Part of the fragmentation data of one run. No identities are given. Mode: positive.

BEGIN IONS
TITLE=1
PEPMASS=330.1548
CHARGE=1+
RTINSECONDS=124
127.0952 3
157.2029 3
170.9330 3
186.0359 18
187.1601 3
206.2066 4
207.1727 5
210.7828 3
218.2273 3
245.2029 6
251.9551 3
253.0080 3
254.2444 3
256.1401 4
258.0771 11
269.0833 21
270.0919 5
271.0653 2
272.0979 6
283.1067 7
283.9546 6
287.0049 100
287.7187 5
294.3584 2
311.3811 13
312.1924 10
313.2645 8
END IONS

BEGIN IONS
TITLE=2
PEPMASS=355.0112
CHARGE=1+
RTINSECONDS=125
229.1066 4
239.0790 7
247.1118 13
250.9857 4
264.9904 3
266.1492 6
267.1051 5
281.2410 2
292.9470 41
294.9427 61
295.9308 4
297.0935 2
309.0043 100
309.9601 30
311.0700 31
336.0043 4
336.9731 61
END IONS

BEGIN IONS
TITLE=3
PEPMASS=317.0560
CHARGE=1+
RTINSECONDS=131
256.9671 3
271.0135 100
288.9882 43
298.0660 3
299.0129 73
300.1823 2
END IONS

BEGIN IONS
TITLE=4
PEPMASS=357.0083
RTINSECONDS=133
117.0511 3
129.9406 3
133.0847 5
207.0984 3
229.0953 4
240.9951 14
242.0091 4
247.1249 24
253.1673 4
257.0652 11
259.0303 4
265.0837 5
267.1886 10
269.0070 7
276.9825 4
294.0798 8
295.0252 35
296.1832 21
297.0398 48
298.1277 14
299.1378 16
301.1124 3
310.0022 31
310.9931 100
312.0369 25
313.0378 30
314.0613 25
315.0365 4
321.1974 7
323.1165 8
324.2021 13
325.2039 14
337.9535 28
339.1151 79
340.1897 68
342.0967 10
END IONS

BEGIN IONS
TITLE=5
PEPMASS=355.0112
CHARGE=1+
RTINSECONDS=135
96.9408 4
103.1120 17
145.1160 3
175.1158 7
181.1511 3
195.8676 8
199.0838 5
231.0898 4
238.9580 7
240.1341 4
243.2410 3
245.2951 4
247.1123 8
255.2380 12
265.0606 5
266.0987 9
267.0536 11
274.2301 4
275.2225 3
281.2440 7
292.9651 29
294.9429 59
296.1482 4
297.1585 10
305.1634 3
308.9541 100
310.0853 23
310.9699 41
312.0572 3
319.3017 6
323.0834 56
327.1253 8
329.0231 6
332.7832 3
337.1183 92
345.7023 3
END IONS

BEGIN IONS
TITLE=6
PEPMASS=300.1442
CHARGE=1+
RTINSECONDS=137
169.1073 7
199.1232 6
203.0221 4
212.0842 7
227.0793 15
228.0855 6
236.0332 6
239.1907 7
239.9730 10
242.1187 5
244.1691 9
253.1752 7
254.2064 23
255.1272 32
256.0520 76
256.9689 6
258.0105 9
265.0016 5
267.1652 11
268.0719 6
271.0983 44
272.1226 31
274.0992 6
281.1560 20
282.1381 85
283.0786 100
284.0529 5
285.1443 35
END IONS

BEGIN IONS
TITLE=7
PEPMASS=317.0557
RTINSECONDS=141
168.1102 2
172.1470 3
181.0267 2
182.0435 2
188.2036 4
199.0481 4
201.0599 16
203.0812 4
229.9893 4
242.1239 2
247.0959 2
253.1989 4
255.1653 3
256.1671 8
257.1386 13
259.1772 3
270.9777 61
272.0117 5
273.1125 3
281.1458 5
282.1124 15
283.1726 2
284.2285 5
285.1673 7
286.1234 3
288.1818 20
289.1205 36
298.1912 49
299.0712 100
300.0612 16
301.0411 19
302.0684 3
END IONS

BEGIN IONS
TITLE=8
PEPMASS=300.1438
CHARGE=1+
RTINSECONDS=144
168.1342 2
240.2586 3
254.2204 3
255.2916 2
256.1224 3
268.2316 3
282.1437 12
283.1611 100
284.1260 2
END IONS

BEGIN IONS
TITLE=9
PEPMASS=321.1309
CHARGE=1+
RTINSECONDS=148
89.1112 4
123.1047 2
129.0102 3
150.0094 2
181.0017 3
187.1284 3
193.1308 2
195.0667 19
205.1655 2
215.1559 12
233.1244 9
238.9529 12
261.0618 4
263.1342 9
274.9937 5
277.1125 100
289.1539 3
302.2206 7
303.2341 37
304.1075 6
END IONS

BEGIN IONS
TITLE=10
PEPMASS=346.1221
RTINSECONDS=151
149.0151 2
198.0875 14
255.2533 2
257.9486 6
263.1351 3
263.9883 7
301.9939 100
302.9019 3
311.3073 2
313.2234 8
314.2029 3
327.2382 3
328.3524 5
329.2097 19
END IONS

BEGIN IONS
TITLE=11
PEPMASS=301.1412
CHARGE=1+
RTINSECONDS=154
117.0042 1
133.9644 2
159.0990 1
186.9469 1
191.2304 2
203.2135 1
205.0013 2
211.1487 3
213.1208 2
214.1480 2
215.1114 2
217.1097 2
218.0802 1
219.0685 11
240.2159 1
241.1947 2
242.8078 1
245.1148 17
251.1914 3
255.0941 38
257.2213 21
269.1844 31
272.0935 2
281.2111 1
283.0972 49
284.1150 17
301.1456 100
END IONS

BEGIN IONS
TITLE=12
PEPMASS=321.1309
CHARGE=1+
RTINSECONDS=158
123.0253 9
125.0442 3
147.1011 8
156.9816 7
179.0729 3
185.1579 4
186.0806 9
187.1263 23
195.2074 5
215.1915 3
216.2010 5
221.0005 8
224.9626 8
231.1302 8
233.1171 13
235.1415 7
238.2633 8
239.0510 100
245.1590 3
248.9286 13
259.1403 5
260.9944 18
263.0101 4
272.0977 10
275.1017 15
277.1700 75
289.0927 9
293.3630 13
302.2305 24
303.1473 30
END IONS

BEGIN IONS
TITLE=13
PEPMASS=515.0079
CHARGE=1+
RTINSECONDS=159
104.9920 36
186.9953 100
268.9983 39
END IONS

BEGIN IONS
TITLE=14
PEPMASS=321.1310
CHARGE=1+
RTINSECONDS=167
89.1219 5
109.0641 3
122.0456 12
129.1442 4
159.1148 5
164.9411 4
171.2166 5
173.1776 10
175.1102 4
177.2005 7
179.1869 14
182.1127 4
187.1474 58
191.8807 8
193.0717 4
195.1144 47
197.1338 4
215.2289 18
222.1163 4
229.0660 4
229.9478 4
233.0136 6
234.8594 4
238.8655 36
261.2156 29
262.9415 12
272.1472 5
276.2025 13
277.1532 100
284.3426 13
285.2224 14
289.2480 6
301.0572 12
302.2971 33
303.1911 69
304.1036 13
END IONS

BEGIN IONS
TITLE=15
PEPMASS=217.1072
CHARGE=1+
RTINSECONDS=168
111.0654 13
129.0342 9
155.0892 100
173.0766 98
199.0755 100
END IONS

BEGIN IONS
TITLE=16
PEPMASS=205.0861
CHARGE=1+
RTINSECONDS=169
109.9005 3
145.0652 5
160.9492 6
163.1107 6
163.9669 5
164.9204 75
177.0893 5
178.9596 10
187.0748 7
187.1107 9
188.0698 15
205.0887 100
END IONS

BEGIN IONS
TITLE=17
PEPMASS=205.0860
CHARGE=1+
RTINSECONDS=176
135.1151 4
160.9480 5
162.1401 5
163.1124 6
164.9205 45
177.0914 10
177.2003 5
178.9595 14
187.1134 8
188.0698 9
190.0721 5
205.0890 100
END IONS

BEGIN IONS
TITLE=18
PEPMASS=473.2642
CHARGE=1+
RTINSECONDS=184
209.0069 2
281.1612 3
310.0615 10
323.0572 24
328.1464 4
341.2186 3
357.0103 4
387.8880 3
401.1252 8
413.0619 100
414.1450 3
415.1872 13
416.8823 4
429.0284 3
431.1941 4
435.3565 2
437.1302 3
455.1110 18
455.9935 2
END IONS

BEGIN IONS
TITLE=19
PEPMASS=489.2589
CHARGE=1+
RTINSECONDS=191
119.0755 11
251.1179 3
265.2117 4
281.2255 4
295.0224 3
299.0985 3
327.2006 8
328.4028 5
353.1064 4
371.9902 3
387.2052 6
390.1100 3
396.2102 4
397.3271 9
399.1371 3
400.6626 5
402.9109 3
405.1027 8
406.9828 4
415.1641 100
416.2368 77
417.2342 7
420.9742 5
429.1190 24
430.0136 5
431.0454 15
433.3470 3
443.3108 4
445.1738 5
445.9467 3
448.0590 3
453.0474 18
471.1591 46
472.1672 16
478.3420 3
480.7556 6
END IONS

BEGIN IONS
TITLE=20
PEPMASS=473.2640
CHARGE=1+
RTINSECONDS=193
129.0497 7
172.0250 9
172.9604 16
175.2272 16
179.0469 12
207.2231 19
235.9632 22
251.2735 13
262.7995 7
277.2859 10
303.3608 25
311.3611 23
320.2825 9
351.2894 14
352.7507 23
355.1254 11
355.9377 10
370.2016 10
388.2299 8
391.3295 13
411.1162 10
413.1461 38
415.0956 100
416.0825 10
417.4433 8
429.2514 27
430.3007 12
431.6941 8
434.9584 11
436.1371 14
437.3376 41
441.2789 24
443.1989 10
445.3230 9
455.1848 84
455.8790 7
END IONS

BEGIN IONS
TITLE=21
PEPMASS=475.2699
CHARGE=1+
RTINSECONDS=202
191.2161 6
216.1207 4
247.1862 4
259.8542 6
281.3044 12
289.3291 7
293.1072 5
298.9965 5
300.8878 6
303.1227 13
307.2546 6
325.1232 11
341.0157 4
351.2206 17
353.9413 4
357.2556 4
359.3254 6
375.1740 4
383.1630 7
384.9695 5
387.2700 7
389.7267 6
390.9708 5
392.9691 9
399.1786 5
415.0768 100
416.1434 73
416.9398 27
417.7046 5
425.0840 6
431.2336 8
439.1866 8
443.1140 8
456.3439 6
457.2069 46
458.0912 7
END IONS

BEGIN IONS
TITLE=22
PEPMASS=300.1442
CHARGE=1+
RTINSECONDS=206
146.1655 5
155.2011 2
168.1743 5
170.1849 3
178.1068 2
181.1492 3
199.0411 20
202.1065 3
208.1844 2
217.1029 4
221.1005 3
234.1116 3
240.1845 21
241.0771 4
242.0025 17
254.2899 14
255.9883 9
257.3046 4
258.2616 10
259.0058 14
265.1787 5
266.2964 7
270.1162 2
271.1339 6
272.1662 10
282.3053 97
283.2379 100
284.0627 6
END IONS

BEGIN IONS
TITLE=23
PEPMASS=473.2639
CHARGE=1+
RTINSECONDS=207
118.9648 7
123.0228 9
208.9714 5
235.0313 5
261.3002 12
292.3336 22
295.3587 5
341.3229 5
343.6618 3
373.0396 7
374.9348 19
378.8521 11
396.9634 9
413.2812 16
415.2744 100
417.0177 3
423.8964 7
430.7053 4
432.4325 4
434.9970 9
437.7446 21
440.2528 9
447.7626 3
454.3157 19
455.3267 19
END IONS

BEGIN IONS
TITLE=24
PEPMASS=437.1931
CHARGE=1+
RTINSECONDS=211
301.2114 1
303.2119 2
312.0734 1
325.1101 1
352.1656 12
352.7863 1
377.1254 14
378.3119 1
379.2635 2
381.1116 3
395.1024 1
396.2441 1
401.4858 1
402.4709 1
418.4259 1
419.3071 5
420.3749 1
437.1996 100
END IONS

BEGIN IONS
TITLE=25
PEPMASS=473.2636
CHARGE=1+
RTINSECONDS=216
134.0963 21
145.0993 5
266.8839 16
281.0091 14
295.1250 23
297.2799 34
301.3387 30
315.3412 8
316.0445 28
340.2442 23
353.1293 24
357.1157 30
373.3209 49
380.0710 7
391.0068 26
392.0203 18
410.3471 42
413.1412 19
414.1745 18
415.3217 100
429.3559 19
430.7792 12
436.1564 17
437.3054 22
450.1581 5
455.2790 56
END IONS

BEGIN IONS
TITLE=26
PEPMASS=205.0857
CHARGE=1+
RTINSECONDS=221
145.9595 6
150.0724 5
159.0804 6
161.9473 5
164.9199 9
178.9617 10
205.0878 100
END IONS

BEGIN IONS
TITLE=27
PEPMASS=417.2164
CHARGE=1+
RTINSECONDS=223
119.0854 26
120.0887 15
137.0596 4
178.0321 100
179.0356 65
180.0277 28
223.0893 2
311.0920 8
313.1092 7
371.1130 11
372.1071 3
END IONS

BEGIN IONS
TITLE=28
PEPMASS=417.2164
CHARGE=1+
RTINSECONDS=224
91.1122 3
119.0546 100
120.0615 61
127.0239 8
128.0271 3
133.0203 4
134.0141 3
178.0905 2
248.0905 2
277.1014 3
278.1138 5
295.1131 10
296.0915 19
371.0747 7
398.1817 2
END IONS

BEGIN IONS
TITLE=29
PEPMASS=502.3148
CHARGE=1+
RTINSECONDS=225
119.1446 3
277.1239 2
280.3073 12
281.1140 3
295.1353 2
329.0241 2
368.1153 6
374.3770 2
388.2722 3
397.2103 4
404.2237 2
412.3077 7
415.1534 100
416.2011 4
425.2437 13
438.3160 3
442.2457 4
444.0461 4
466.4655 2
470.1899 3
480.1274 2
483.5766 4
484.3751 6
485.2999 32
493.8632 4
END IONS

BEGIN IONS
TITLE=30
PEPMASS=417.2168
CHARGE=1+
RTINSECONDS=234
119.0854 100
120.0887 63
121.0918 9
178.0317 12
179.0354 7
320.9644 2
361.0297 2
END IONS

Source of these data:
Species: Homo sapiens
Preparation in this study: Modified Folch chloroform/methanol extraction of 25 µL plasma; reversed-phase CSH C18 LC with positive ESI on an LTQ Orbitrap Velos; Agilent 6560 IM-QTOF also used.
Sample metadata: method: LC-MS positive mode, Orbitrap Velos, CSH column; extract: modified Folch chloroform/methanol; material: plasma
Title: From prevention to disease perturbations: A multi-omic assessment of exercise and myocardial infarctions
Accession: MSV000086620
